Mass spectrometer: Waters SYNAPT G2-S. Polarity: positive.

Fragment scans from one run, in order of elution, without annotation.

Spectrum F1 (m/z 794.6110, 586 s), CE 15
m/z,Height
84.046,4446
129.104,10000
553.467,5347
684.767,6704
717.931,4612
735.403,7231
753.000,5010
770.621,6479
783.982,4294
784.111,6855

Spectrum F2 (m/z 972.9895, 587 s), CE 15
m/z,Height
675.936,4504
805.064,5850
821.994,8701
854.954,10000
866.374,5918
911.615,4575
922.347,5732
936.342,4458
938.100,8940
970.081,5117

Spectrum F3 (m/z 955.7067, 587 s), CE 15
m/z,Height
694.343,7488
740.893,7552
776.608,9936
834.588,5852
856.708,9099
932.268,10000
941.156,6132
945.069,7211
951.360,6842
951.981,7893

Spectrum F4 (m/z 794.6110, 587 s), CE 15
m/z,Height
120.081,6528
129.103,6611
134.926,10000
136.078,5112
550.007,5562
697.217,4790
717.439,7197
727.377,5210
772.817,6943
777.942,5693

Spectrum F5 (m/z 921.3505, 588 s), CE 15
m/z,Height
810.577,7139
821.762,8354
847.674,6509
877.435,6772
880.631,6489
896.507,6870
903.851,7427
908.141,10000
914.832,7554
919.761,6948

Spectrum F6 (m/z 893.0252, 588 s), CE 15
m/z,Height
60.958,8198
752.076,10000
803.777,7466
810.773,7734
810.838,6118
813.875,7559
861.190,6255
877.601,6782
887.830,8789
893.036,5913

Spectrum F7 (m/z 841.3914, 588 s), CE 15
m/z,Height
129.102,8560
136.076,6772
666.051,7754
703.178,6313
717.433,10000
766.391,6738
770.919,7437
799.334,8457
818.372,7261
825.002,6328

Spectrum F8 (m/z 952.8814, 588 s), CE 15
m/z,Height
136.077,2959
831.838,3579
846.183,3906
886.048,4038
908.484,3215
923.341,5864
936.697,10000
946.034,3760
950.229,3350
950.914,4824

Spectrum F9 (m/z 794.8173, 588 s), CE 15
m/z,Height
84.083,10000
638.754,7593
693.338,8955
693.718,7642
699.063,6860
743.071,8638
777.199,8379
778.782,8638
789.940,6909
790.580,7070

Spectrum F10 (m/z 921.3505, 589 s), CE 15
m/z,Height
217.911,10000
631.937,5195
804.671,9136
808.740,4146
840.043,4578
858.670,4722
867.120,5771
872.904,5425
895.650,5054
907.483,4290

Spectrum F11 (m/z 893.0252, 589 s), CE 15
m/z,Height
397.867,6870
567.038,6704
748.929,6895
798.152,6069
844.343,10000
856.418,8076
876.342,8271
882.045,8325
887.855,6675
888.202,6289

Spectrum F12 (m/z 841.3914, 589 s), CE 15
m/z,Height
120.082,8579
718.795,7764
736.069,4863
746.953,4143
790.402,4553
790.938,4028
801.831,4124
802.003,4534
827.931,10000
835.219,4241

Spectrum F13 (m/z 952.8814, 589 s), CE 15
m/z,Height
86.098,5841
815.345,10000
884.912,5388
891.397,8673
908.128,5524
925.352,5566
931.413,5427
935.482,6161
942.827,7701
951.381,5803

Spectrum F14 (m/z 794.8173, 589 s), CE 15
m/z,Height
84.081,10000
86.096,6333
120.082,6074
129.104,9531
463.769,7847
629.012,6445
630.057,6353
756.066,8594
773.969,6914
788.115,6401

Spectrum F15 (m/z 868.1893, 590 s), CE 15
m/z,Height
100.980,6514
386.667,6201
741.290,7505
776.670,5825
784.920,7612
787.855,7427
804.901,6538
808.234,5312
832.930,10000
861.974,5464

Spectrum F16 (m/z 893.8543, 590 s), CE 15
m/z,Height
86.098,5985
120.083,6954
576.857,5718
676.058,5648
811.601,5600
867.857,8829
878.411,7630
879.133,6723
885.696,10000
886.998,7917

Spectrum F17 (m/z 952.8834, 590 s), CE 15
m/z,Height
757.108,5966
786.820,7313
846.157,6283
850.549,6630
866.882,6240
885.475,7172
890.601,5649
910.115,5329
919.286,10000
940.724,7971

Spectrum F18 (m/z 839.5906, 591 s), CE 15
m/z,Height
136.077,7437
651.037,4958
665.391,4878
715.677,6787
758.599,5806
805.554,8340
813.258,10000
813.534,6812
817.190,5312
835.890,4878

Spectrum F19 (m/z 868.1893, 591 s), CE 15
m/z,Height
729.903,6307
742.570,5831
755.908,8767
769.462,6072
813.957,5954
819.745,7581
822.842,8767
830.454,10000
833.645,6864
837.584,5954

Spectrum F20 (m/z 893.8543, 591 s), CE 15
m/z,Height
708.024,4924
803.784,7568
819.255,10000
840.758,4487
846.883,6240
864.944,5952
882.278,4910
888.882,3821
889.475,3928
889.786,6191

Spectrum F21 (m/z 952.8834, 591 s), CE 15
m/z,Height
722.483,4656
794.762,6489
859.449,4626
876.918,2849
900.894,3804
909.172,3025
923.004,4067
934.964,4919
935.541,10000
949.826,2722

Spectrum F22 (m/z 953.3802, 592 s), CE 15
m/z,Height
800.559,7588
882.305,7246
887.356,8013
887.672,7847
890.105,10000
907.771,7993
909.057,7236
914.308,7773
916.379,7642
926.298,7402

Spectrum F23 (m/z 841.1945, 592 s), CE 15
m/z,Height
86.098,4426
129.103,4705
660.469,10000
756.294,4187
761.064,3948
780.524,5356
790.342,6401
802.214,4316
814.115,4622
821.826,4578

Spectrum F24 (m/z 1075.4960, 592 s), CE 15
m/z,Height
99.932,4974
507.089,5661
841.503,5864
964.747,7997
974.441,4545
978.779,10000
1000.411,3959
1033.448,3858
1065.626,6142
1072.858,3757

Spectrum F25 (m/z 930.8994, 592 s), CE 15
m/z,Height
741.267,9155
746.256,7153
788.938,7866
814.074,8755
853.868,6709
856.175,7510
873.956,10000
904.060,9731
906.956,8223
910.164,8755

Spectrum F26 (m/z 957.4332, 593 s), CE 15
m/z,Height
85.941,10000
663.243,3015
826.356,5381
847.595,3694
867.292,3623
920.610,3782
931.910,2959
941.521,5034
941.660,5645
955.750,3853

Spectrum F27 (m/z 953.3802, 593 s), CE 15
m/z,Height
770.208,9484
892.252,5942
919.791,6155
920.163,7274
937.315,6273
946.959,8972
947.699,6789
949.491,10000
950.827,9882
953.377,9216

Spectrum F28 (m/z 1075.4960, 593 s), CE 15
m/z,Height
589.083,3999
621.714,10000
670.355,4363
746.310,7759
811.284,5576
854.081,4636
862.244,4395
863.642,5059
912.896,4272
955.064,7910

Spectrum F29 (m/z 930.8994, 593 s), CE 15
m/z,Height
273.274,10000
698.273,8019
725.693,8515
808.056,8019
827.305,8019
856.629,10000
859.869,8836
862.435,9045
901.002,6575
922.337,6677

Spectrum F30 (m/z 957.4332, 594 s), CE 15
m/z,Height
744.296,7231
776.197,7607
776.998,8027
870.273,8730
889.059,7559
924.966,10000
930.306,8027
934.080,9951
944.879,8828
955.392,8354

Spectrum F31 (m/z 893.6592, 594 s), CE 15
m/z,Height
57.903,5562
815.893,5371
816.327,5923
829.984,5811
854.798,6724
861.158,10000
870.583,5498
886.453,5591
888.221,8784
888.616,6431

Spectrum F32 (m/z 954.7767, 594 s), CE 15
m/z,Height
205.153,9632
251.286,5237
780.720,5261
823.948,7722
866.502,6726
898.528,8060
933.289,10000
938.595,7568
951.565,6833
952.309,5157

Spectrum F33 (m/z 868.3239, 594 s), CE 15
m/z,Height
222.814,8813
650.151,6001
746.399,6924
755.264,6074
757.414,10000
791.694,8779
803.038,5557
810.703,6333
817.777,8667
857.487,7075

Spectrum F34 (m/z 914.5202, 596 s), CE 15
m/z,Height
136.078,3906
524.296,4233
637.328,4233
716.619,5293
721.502,4197
732.297,6860
772.879,5181
866.162,3870
873.478,5327
888.660,10000

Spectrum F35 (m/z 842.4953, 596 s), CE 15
m/z,Height
86.098,5352
129.103,10000
201.122,5073
525.042,5679
682.869,4839
696.213,6001
744.597,4885
752.162,9351
762.934,5303
804.054,6279

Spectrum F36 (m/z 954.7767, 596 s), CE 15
m/z,Height
129.106,5557
680.765,4482
797.973,9800
820.221,4414
850.319,5420
887.959,9634
893.591,5249
913.171,4448
916.394,10000
948.863,4949

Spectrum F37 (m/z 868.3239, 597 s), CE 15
m/z,Height
602.068,6826
623.368,5747
681.332,6587
721.534,6465
752.383,6587
785.021,5986
817.009,8804
845.701,6108
847.646,6406
850.105,10000

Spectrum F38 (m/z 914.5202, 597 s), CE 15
m/z,Height
86.098,3977
434.995,4387
537.950,4871
636.383,3904
670.680,6099
775.890,4053
780.927,3867
865.800,7920
908.313,10000
910.276,6987

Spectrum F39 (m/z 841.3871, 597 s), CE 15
m/z,Height
100.977,3237
149.913,3811
263.296,4717
805.125,3557
808.661,3296
821.460,3318
826.467,4172
830.605,3311
832.954,5884
837.295,10000

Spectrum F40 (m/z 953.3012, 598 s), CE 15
m/z,Height
158.126,7124
626.586,2903
799.289,2539
880.663,4656
905.186,10000
922.831,3337
924.826,2612
934.751,3132
949.683,4014
951.497,2527

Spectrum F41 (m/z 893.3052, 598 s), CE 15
m/z,Height
783.316,3000
818.531,2949
845.962,3728
854.834,7524
871.769,10000
878.034,3662
879.658,3052
881.636,2695
882.739,4880
891.405,3457

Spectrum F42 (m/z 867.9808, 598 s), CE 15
m/z,Height
634.004,7471
760.005,6484
788.924,8340
799.096,6128
813.211,6523
815.361,10000
829.641,5889
840.566,8301
853.542,6680
865.977,7627

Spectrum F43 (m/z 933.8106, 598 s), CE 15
m/z,Height
245.997,5303
524.072,4915
820.977,5776
848.427,6812
869.993,6421
874.182,10000
887.121,7456
887.707,6768
902.866,9136
930.537,5000

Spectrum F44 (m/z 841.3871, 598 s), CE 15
m/z,Height
526.054,3716
734.203,3965
754.176,4265
782.546,4390
789.672,3640
794.590,10000
822.732,4739
827.550,5288
832.079,3391
834.841,3391

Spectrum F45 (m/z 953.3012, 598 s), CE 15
m/z,Height
873.025,4523
894.983,6204
899.389,4194
910.072,10000
926.737,5727
939.615,5778
940.520,4923
943.325,5675
944.785,5778
950.866,4948

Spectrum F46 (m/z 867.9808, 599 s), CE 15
m/z,Height
129.104,6562
613.339,6260
665.388,8281
675.882,6318
727.891,8281
748.025,7915
754.564,6689
792.051,7974
816.843,8037
842.876,10000

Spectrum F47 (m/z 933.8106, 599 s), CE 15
m/z,Height
647.491,6646
680.836,10000
683.345,3887
763.650,6177
777.930,4294
781.512,6206
841.628,9058
864.961,4451
869.951,5518
908.650,7085

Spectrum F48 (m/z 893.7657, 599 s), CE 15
m/z,Height
62.983,5615
791.608,10000
829.935,8462
840.740,7407
845.105,9419
848.009,5508
863.397,5620
864.235,7617
868.018,6792
887.838,6167

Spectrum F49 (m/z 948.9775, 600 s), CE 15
m/z,Height
265.745,3450
792.063,3357
824.272,10000
869.175,4407
908.918,3892
923.359,3940
935.752,6411
939.361,3450
940.104,3799
941.769,5664

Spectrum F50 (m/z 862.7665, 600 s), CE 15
m/z,Height
120.081,7427
542.944,6875
681.007,6182
705.047,6528
762.887,7051
768.570,9585
842.489,5762
843.269,6006
857.455,7222
861.149,10000

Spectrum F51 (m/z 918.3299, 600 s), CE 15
m/z,Height
159.093,3689
224.122,10000
441.887,3218
692.135,3787
717.853,4209
751.992,3440
826.963,3118
852.744,4182
863.905,3169
871.792,3218

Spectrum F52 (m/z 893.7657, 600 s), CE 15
m/z,Height
86.097,6469
655.331,6868
679.749,6530
716.418,7172
760.054,10000
769.042,7437
821.015,8679
824.504,7585
852.460,8117
874.681,7927

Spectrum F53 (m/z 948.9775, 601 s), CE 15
m/z,Height
306.769,6782
520.484,10000
780.805,4827
781.347,5078
807.860,4985
842.659,6309
844.353,5078
929.873,6562
932.340,5522
938.666,5298

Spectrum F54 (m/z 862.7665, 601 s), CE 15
m/z,Height
633.534,4099
683.776,3835
698.938,6230
719.407,4819
760.208,5347
783.561,4360
806.194,3738
813.159,10000
832.254,3738
860.651,4624

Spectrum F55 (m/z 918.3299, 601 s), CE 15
m/z,Height
608.411,10000
711.288,6240
787.290,4548
802.400,6279
822.337,8945
832.689,5601
837.647,6089
882.978,4624
909.944,7744
913.490,5337

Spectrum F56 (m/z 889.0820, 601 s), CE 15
m/z,Height
110.073,6001
136.076,4973
606.309,10000
623.108,8638
756.565,4937
762.916,7661
820.792,6426
830.112,5020
838.191,5747
857.039,5151

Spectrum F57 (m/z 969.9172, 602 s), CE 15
m/z,Height
138.830,6255
333.188,8569
398.922,6577
844.541,9023
883.610,5547
897.353,6758
920.010,10000
922.165,9346
924.458,7207
964.417,9331

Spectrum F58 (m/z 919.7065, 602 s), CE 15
m/z,Height
129.103,2810
187.063,10000
306.817,6899
694.385,4087
715.876,2703
873.019,3547
884.529,2964
885.668,5190
899.200,3655
910.257,3071

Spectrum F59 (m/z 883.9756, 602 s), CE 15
m/z,Height
129.103,2476
194.815,10000
694.984,4390
730.846,2438
748.575,2727
777.089,2668
845.236,4990
847.015,2629
871.483,2649
872.832,3210

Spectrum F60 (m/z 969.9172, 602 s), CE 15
m/z,Height
132.980,5132
683.768,4275
811.474,3752
839.957,3992
906.192,8433
931.001,10000
936.730,3635
940.648,4180
948.123,3896
957.723,6104
